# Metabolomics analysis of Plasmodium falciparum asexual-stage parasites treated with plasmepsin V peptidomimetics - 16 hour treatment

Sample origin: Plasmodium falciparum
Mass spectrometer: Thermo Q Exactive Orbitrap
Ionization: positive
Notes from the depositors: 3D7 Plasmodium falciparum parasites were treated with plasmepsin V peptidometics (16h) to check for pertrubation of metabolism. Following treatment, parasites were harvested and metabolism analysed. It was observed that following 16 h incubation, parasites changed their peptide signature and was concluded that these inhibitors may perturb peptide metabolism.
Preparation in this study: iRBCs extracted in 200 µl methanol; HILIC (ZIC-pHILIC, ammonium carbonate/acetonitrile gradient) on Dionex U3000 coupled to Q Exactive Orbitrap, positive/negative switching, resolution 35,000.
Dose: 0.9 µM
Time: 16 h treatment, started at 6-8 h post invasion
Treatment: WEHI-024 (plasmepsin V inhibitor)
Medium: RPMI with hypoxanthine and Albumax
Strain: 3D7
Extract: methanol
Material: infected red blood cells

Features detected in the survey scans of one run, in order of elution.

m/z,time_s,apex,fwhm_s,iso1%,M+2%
235.169,1656,7.1e4,13,-,-
396.332,1656,3.8e4,9,-,-
451.907,1656,3.6e4,6,-,-
402.882,1657,8.9e4,12,-,-
150.026,1657,8.4e4,16,-,-
224.100,1657,6.4e4,7,-,-
172.133,1657,6.1e4,10,-,-
358.917,1657,5.8e4,4,-,-
155.106,1657,5.5e4,18,-,-
240.159,1657,5.4e4,10,-,-
286.310,1657,4.8e4,9,-,-
318.899,1658,1.3e5,24,-,-
279.231,1658,3.2e4,10,-,-
288.253,1659,1.1e5,13,-,-
380.900,1659,9.0e4,8,-,-
169.122,1659,8.3e4,12,-,-
222.112,1659,4.3e4,10,-,-
392.287,1660,9.0e4,5,-,-
464.881,1660,8.6e4,9,-,-
224.164,1660,8.2e4,12,-,-
610.863,1660,4.5e4,9,-,-
144.138,1660,3.8e4,13,-,-
209.154,1660,2.9e5,9,-,-
453.237,1660,1.8e5,9,-,-
167.034,1660,1.7e5,7,-,-
171.112,1660,1.4e5,23,-,-
316.284,1660,1.3e5,16,-,-
259.190,1660,1.3e5,5,-,-
446.845,1660,1.1e5,7,-,-
290.186,1660,1.0e5,11,-,-
181.122,1660,4.9e4,10,-,-
267.194,1660,4.0e4,14,-,-
129.127,1661,1.8e5,28,-,-
214.180,1661,1.2e5,20,-,-
183.101,1661,1.1e5,7,-,-
251.200,1661,4.0e4,8,-,-
113.585,1661,3.9e4,10,-,-
296.917,1662,2.3e5,13,-,-
308.567,1662,1.7e5,11,-,-
340.093,1662,1.5e5,7,-,-
526.374,1662,1.5e5,6,-,-
548.864,1662,1.3e5,4,-,-
211.169,1662,6.7e4,10,-,-
146.117,1662,4.8e4,11,-,-
274.910,1663,1.9e5,24,-,-
177.054,1663,1.8e5,27,-,-
287.221,1663,1.5e5,12,-,-
328.011,1663,8.4e4,7,-,-
244.227,1664,1.8e5,12,-,-
413.287,1664,1.7e5,6,-,-
100.108,1664,1.1e5,7,-,-
394.312,1665,2.6e5,15,-,-
447.915,1665,2.3e5,9,-,-
360.181,1665,2.1e5,7,-,-
332.257,1665,2.0e5,5,-,-
453.090,1665,1.6e5,7,-,-
286.958,1665,9.6e4,5,-,-
173.164,1665,6.0e4,6,-,-
163.133,1666,2.5e5,10,-,-
111.117,1666,2.4e5,25,-,-
432.886,1666,2.3e5,5,-,-
205.086,1666,2.2e5,10,-,-
308.279,1666,1.9e5,12,-,-
242.175,1666,1.9e5,23,-,-
616.176,1666,1.9e5,16,-,-
397.283,1666,1.8e5,14,-,-
121.072,1666,1.7e5,13,-,-
212.164,1666,1.4e5,27,-,-
153.127,1666,1.0e5,14,-,-
343.153,1666,1.0e5,11,-,-
213.148,1666,7.4e4,8,-,-
217.096,1667,1.1e5,7,-,-
191.179,1667,1.0e5,9,-,-
253.191,1667,9.8e4,6,-,-
164.107,1667,6.3e4,11,-,-
435.332,1668,2.8e5,9,-,-
142.122,1668,2.6e5,15,-,-
294.206,1668,2.2e5,28,-,-
163.075,1668,1.3e5,12,-,-
215.165,1668,8.1e4,9,-,-
331.001,1669,2.6e5,19,-,-
227.266,1669,1.1e5,9,-,-
171.149,1670,2.6e5,23,-,-
499.402,1670,2.3e5,17,-,-
145.097,1670,8.0e4,13,-,-
262.164,1671,2.5e5,27,-,-
177.127,1671,2.3e5,180,-,-
191.164,1671,2.3e5,9,-,-
373.231,1672,1.0e5,7,-,-
172.169,1672,9.2e4,14,-,-
313.143,1672,2.3e5,11,-,-
340.879,1673,1.8e5,16,-,-
143.117,1673,1.4e5,9,-,-
239.162,1673,1.3e5,17,-,-
453.598,1676,2.3e5,15,-,-
340.103,1676,1.9e5,10,-,-
405.197,1677,2.5e5,17,-,-
200.074,1677,1.4e5,19,-,-
277.730,1677,1.4e5,18,-,-
138.091,1677,1.1e5,24,-,-
680.451,1678,2.0e5,6,-,-
473.378,1678,1.8e5,18,-,-
85.189,1680,1.6e5,39,-,-
92.044,1683,1.3e5,23,-,-
401.264,1684,1.4e5,17,-,-
683.521,1684,1.4e5,8,-,-
226.179,1685,1.6e5,5,-,-
100.109,1686,2.1e5,20,-,-
182.153,1687,1.5e5,8,-,-
97.684,1687,1.4e5,30,-,-
169.876,1688,1.4e5,27,-,-
373.233,1689,1.8e5,13,-,-
173.081,1690,1.2e5,17,-,-
171.149,1690,1.0e5,9,-,-
344.309,1691,1.3e5,13,-,-
143.117,1693,2.8e5,18,-,-
210.148,1695,1.6e5,10,-,-
475.827,1695,1.8e5,8,-,-
475.359,1695,1.8e5,8,-,-
566.929,1696,2.6e5,8,-,-
349.264,1696,8.9e4,16,-,-
163.133,1697,9.3e4,7,-,-
340.097,1698,2.7e5,7,-,-
121.072,1698,2.3e5,4,-,-
226.180,1698,2.2e5,7,-,-
435.330,1698,2.1e5,6,-,-
227.199,1701,2.5e5,4,-,-
100.109,1701,1.3e5,6,-,-
453.214,1704,2.1e5,3,-,-
213.177,1704,1.1e5,7,-,-
227.129,1704,1.1e5,5,-,-
453.460,1705,2.3e5,5,-,-
227.215,1705,1.9e5,5,-,-
218.154,1705,1.1e5,7,-,-
227.139,1705,8.6e4,10,-,-
150.091,1706,1.3e5,11,-,-
227.151,1707,1.0e5,12,-,-
497.336,1707,1.4e5,11,-,-
179.064,1708,6.8e4,11,-,-
158.154,1708,6.6e4,38,-,-
222.112,1708,6.2e4,25,-,-
304.248,1708,5.7e4,24,-,-
617.178,1708,3.4e4,5,-,-
175.123,1709,6.7e4,9,-,-
258.134,1709,6.2e4,18,-,-
112.050,1709,6.2e4,22,-,-
727.818,1709,6.0e4,6,-,-
136.075,1709,5.8e4,11,-,-
227.205,1709,4.5e4,7,-,-
120.055,1710,1.0e5,15,-,-
227.199,1710,9.2e4,56,-,-
122.081,1710,8.8e4,16,-,-
158.096,1710,7.7e4,19,-,-
136.061,1710,4.4e4,23,-,-
185.042,1710,4.1e4,6,-,-
209.140,1710,4.0e4,7,-,-
280.162,1711,4.9e4,50,-,-
150.112,1711,3.5e4,9,-,-
113.071,1712,3.1e4,10,-,-
165.066,1713,1.5e5,18,-,-
235.118,1714,1.6e5,25,-,-
216.133,1714,8.2e4,19,-,-
527.884,1714,3.5e4,12,-,-
227.213,1716,4.9e4,12,-,-
174.128,1716,3.9e4,11,-,-
630.546,1716,3.1e4,41,-,-
124.097,1719,3.4e4,13,-,-
1136.737,1720,3.3e4,22,-,-
138.066,1720,3.1e4,16,-,-
506.873,1721,4.9e4,20,-,-
475.873,1721,3.4e4,5,-,-
224.128,1721,3.2e4,27,-,-
853.792,1723,4.2e4,14,-,-
183.065,1723,3.4e4,8,-,-
148.039,1725,4.2e4,21,-,-
168.123,1725,4.0e4,11,-,-
227.131,1726,5.0e4,9,-,-
435.855,1726,3.4e4,5,-,-
340.327,1727,4.4e4,9,-,-
227.212,1727,4.2e4,7,-,-
156.081,1727,4.1e4,13,-,-
219.008,1727,3.1e4,13,-,-
475.872,1728,5.2e4,3,-,-
453.410,1729,5.6e4,6,-,-
145.097,1729,3.1e4,5,-,-
233.914,1732,4.5e4,14,-,-
235.912,1732,3.5e4,12,-,-
130.966,1735,9.4e4,52,-,-
132.964,1735,5.4e4,22,-,-
126.027,1735,4.0e4,9,-,-
138.055,1737,3.7e4,24,-,-
227.138,1737,3.2e4,14,-,-
118.086,1738,5.0e4,67,-,-
165.048,1738,3.6e4,4,-,-
413.287,1740,5.0e4,19,-,-
435.855,1741,3.7e4,8,-,-
340.314,1741,3.7e4,26,59,-
360.891,1741,3.4e4,15,-,-
622.356,1742,3.2e4,17,-,-
227.151,1743,5.0e4,17,-,-
340.293,1744,4.5e4,39,-,-
1021.753,1744,3.5e4,12,-,-
422.890,1745,4.2e4,7,-,-
310.242,1745,4.1e4,6,-,-
251.164,1746,6.1e4,14,-,-
453.892,1746,3.8e4,13,-,-
790.320,1746,3.6e4,4,-,-
227.212,1746,3.5e4,12,-,-
453.446,1746,3.4e4,7,-,-
748.327,1746,3.4e4,7,-,-
256.059,1746,3.2e4,20,-,-
592.832,1747,3.8e4,41,-,-
517.865,1750,4.3e4,7,-,-
864.784,1751,3.6e4,9,-,-
294.206,1753,3.5e4,14,-,-
230.139,1753,3.2e4,30,-,-
196.133,1753,3.1e4,9,-,-
269.194,1754,3.7e4,14,-,-
196.105,1754,3.8e4,8,-,-
227.156,1756,3.4e4,13,-,-
853.792,1757,4.7e4,9,-,-
895.783,1757,3.7e4,9,-,-
340.327,1760,4.8e4,5,-,-
227.212,1760,4.4e4,3,-,-
340.203,1760,3.8e4,23,-,-
453.448,1760,3.6e4,3,-,-
227.131,1760,3.4e4,14,-,-
349.264,1762,3.2e4,7,-,-
167.106,1765,3.6e4,4,-,-
422.891,1765,3.4e4,6,-,-
1105.736,1765,3.1e4,11,-,-
340.190,1769,5.2e4,16,40,-
506.873,1769,5.0e4,29,-,-
833.783,1769,3.3e4,8,-,-
495.882,1770,5.8e4,10,-,-
453.237,1770,4.3e4,13,-,-
340.315,1770,3.5e4,17,-,-
153.028,1773,7.1e4,23,-,-
1063.748,1773,3.5e4,22,-,-
225.196,1776,8.9e4,55,-,-
885.292,1776,3.4e4,11,-,-
312.217,1776,3.4e4,17,-,-
568.872,1776,3.2e4,11,-,-
843.301,1780,3.3e4,39,-,-
340.203,1780,3.3e4,12,-,-
760.791,1781,3.9e4,10,-,-
227.151,1785,4.2e4,28,-,-
340.329,1787,5.0e4,8,-,-
227.215,1787,4.2e4,6,-,-
453.450,1787,3.1e4,6,-,-
340.191,1789,3.8e4,10,-,-
497.855,1789,3.4e4,7,-,-
816.701,1790,4.2e4,71,-,-
340.293,1790,3.7e4,24,-,-
340.338,1790,3.1e4,8,-,-
1105.736,1791,4.7e4,7,-,-
592.833,1793,4.5e4,9,-,-
843.301,1793,4.5e4,11,-,-
790.319,1800,4.0e4,9,-,-
185.042,1800,3.8e4,27,-,-
422.890,1800,3.7e4,21,-,-
748.328,1801,4.4e4,9,52,-
696.818,1801,4.0e4,4,-,-
340.177,1801,3.8e4,11,-,-
453.892,1801,3.6e4,10,-,-
163.075,1801,3.3e4,9,-,-
495.882,1802,6.1e4,25,-,-
664.346,1802,3.4e4,8,-,-
413.288,1803,4.2e4,13,-,-
277.730,1803,3.2e4,6,-,-
453.409,1804,5.6e4,28,-,-
452.359,1804,3.8e4,22,-,-
360.891,1804,3.8e4,9,-,-
1083.755,1804,3.6e4,8,-,-
112.087,1805,3.1e4,14,-,-
622.356,1807,4.3e4,10,67,-
698.788,1809,3.2e4,11,-,-
1074.737,1810,4.4e4,10,-,-
435.854,1811,3.8e4,16,-,-
466.841,1812,5.2e4,11,-,-
475.872,1813,6.1e4,12,-,-
236.073,1813,3.7e4,4,-,-
412.794,1813,3.2e4,6,-,-
227.151,1815,4.0e4,12,-,-
1147.730,1815,3.1e4,25,-,-
340.178,1817,3.1e4,9,-,-
948.766,1820,4.5e4,10,-,-
1032.749,1821,4.1e4,23,-,-
227.138,1821,3.2e4,22,-,-
241.154,1821,3.1e4,15,-,-
927.782,1822,3.3e4,8,-,-
665.817,1822,3.1e4,13,-,-
706.338,1823,4.6e4,9,-,-
340.191,1823,4.1e4,27,-,-
885.292,1824,3.9e4,13,-,-
916.293,1826,3.3e4,7,-,-
969.776,1828,3.6e4,20,-,-
499.827,1828,3.2e4,13,-,-
447.848,1829,3.7e4,7,-,-
1189.721,1829,3.2e4,22,-,-
342.265,1830,4.4e4,12,-,-
698.788,1831,4.6e4,19,-,-
112.087,1832,3.3e4,10,-,-
444.874,1832,3.1e4,6,-,-
843.301,1833,5.4e4,19,-,-
435.854,1833,5.0e4,5,-,-
340.293,1834,4.2e4,25,-,-
398.884,1834,3.9e4,8,-,-
198.128,1838,1.5e5,34,23,-
196.133,1838,3.2e4,7,-,-
217.180,1838,3.2e4,18,-,-
453.891,1839,4.8e4,4,-,-
717.329,1840,4.2e4,26,-,-
633.346,1840,3.5e4,28,-,-
622.356,1841,3.4e4,20,-,-
495.882,1842,6.2e4,22,-,-
183.065,1842,3.3e4,13,-,-
118.086,1843,4.3e4,9,-,-
843.802,1843,3.8e4,11,-,-
623.828,1843,3.1e4,6,-,-
453.409,1844,6.2e4,12,-,-
1074.735,1844,5.1e4,12,-,-
1095.246,1844,3.8e4,18,-,-
1273.702,1847,3.5e4,11,-,-
163.133,1847,3.4e4,19,-,-
927.783,1847,3.1e4,21,-,-
340.179,1848,4.2e4,7,-,-
580.365,1848,3.1e4,5,-,-
340.327,1852,5.8e4,9,-,-
340.203,1852,5.0e4,25,-,-
453.257,1852,3.4e4,18,-,-
1158.719,1852,3.9e4,8,-,-
665.817,1854,3.7e4,12,-,-
917.763,1854,3.1e4,13,-,-
227.151,1855,5.3e4,43,-,-
780.800,1855,4.7e4,7,-,-
885.293,1855,3.6e4,25,-,-
790.821,1855,3.3e4,21,-,-
340.178,1860,3.9e4,14,-,-
864.783,1860,3.9e4,37,-,-
340.315,1860,3.7e4,10,-,-
1116.735,1860,3.4e4,15,-,-
698.543,1862,4.1e4,13,-,-
1074.736,1863,6.6e4,9,-,-
453.409,1863,5.8e4,12,-,-
196.105,1864,3.4e4,20,-,-
340.293,1865,4.0e4,14,-,-
675.337,1866,3.8e4,23,-,-
462.358,1866,3.1e4,20,-,-
1262.708,1868,3.3e4,17,-,-
698.793,1869,4.8e4,11,-,-
790.320,1873,3.7e4,22,-,-
173.128,1874,3.0e4,8,-,-
433.883,1875,4.3e4,5,-,-
760.790,1875,4.3e4,22,-,-
217.180,1875,3.9e4,7,-,-
580.365,1875,3.8e4,23,-,-
422.891,1875,3.3e4,6,-,-
748.328,1876,4.3e4,4,-,-
581.838,1876,3.6e4,6,-,-
527.885,1876,3.2e4,6,-,-
340.327,1877,4.3e4,9,41,-
340.203,1877,4.2e4,25,-,-
969.273,1877,3.3e4,24,-,-
453.257,1877,3.2e4,16,-,-
173.081,1878,4.9e4,14,-,-
1032.752,1881,3.9e4,15,-,-
854.290,1883,3.5e4,8,-,-
1262.711,1885,4.0e4,23,-,-
874.301,1885,3.5e4,7,92,-
340.189,1887,5.2e4,13,-,-
698.792,1887,4.5e4,12,-,-
790.320,1887,4.2e4,11,-,-
227.137,1887,3.8e4,21,-,-
495.882,1888,7.6e4,7,-,-
317.172,1888,4.1e4,9,-,-
664.347,1888,3.5e4,14,-,-
717.829,1890,4.3e4,10,-,-
466.842,1890,4.6e4,18,-,-
340.315,1890,3.8e4,37,-,-
568.873,1890,3.4e4,12,-,-
1158.717,1892,3.7e4,24,-,-
614.808,1895,5.0e4,23,-,-
340.293,1895,4.0e4,16,-,-
1012.735,1898,3.1e4,7,-,-
1063.748,1899,5.9e4,8,-,-
698.793,1902,4.2e4,9,-,-
780.800,1904,5.8e4,24,-,-
453.409,1904,5.5e4,11,-,-
1189.720,1904,5.3e4,14,26,-
163.075,1905,3.4e4,14,-,-
633.346,1906,3.4e4,15,-,-
453.237,1909,3.6e4,18,-,-
1096.717,1909,3.3e4,17,-,-
1083.756,1910,5.5e4,8,-,-
340.717,1910,3.5e4,7,-,-
770.309,1913,3.8e4,7,-,-
633.849,1914,4.6e4,8,-,-
453.446,1915,4.3e4,7,-,-
1105.737,1918,6.2e4,20,-,-
581.836,1918,4.4e4,6,-,-
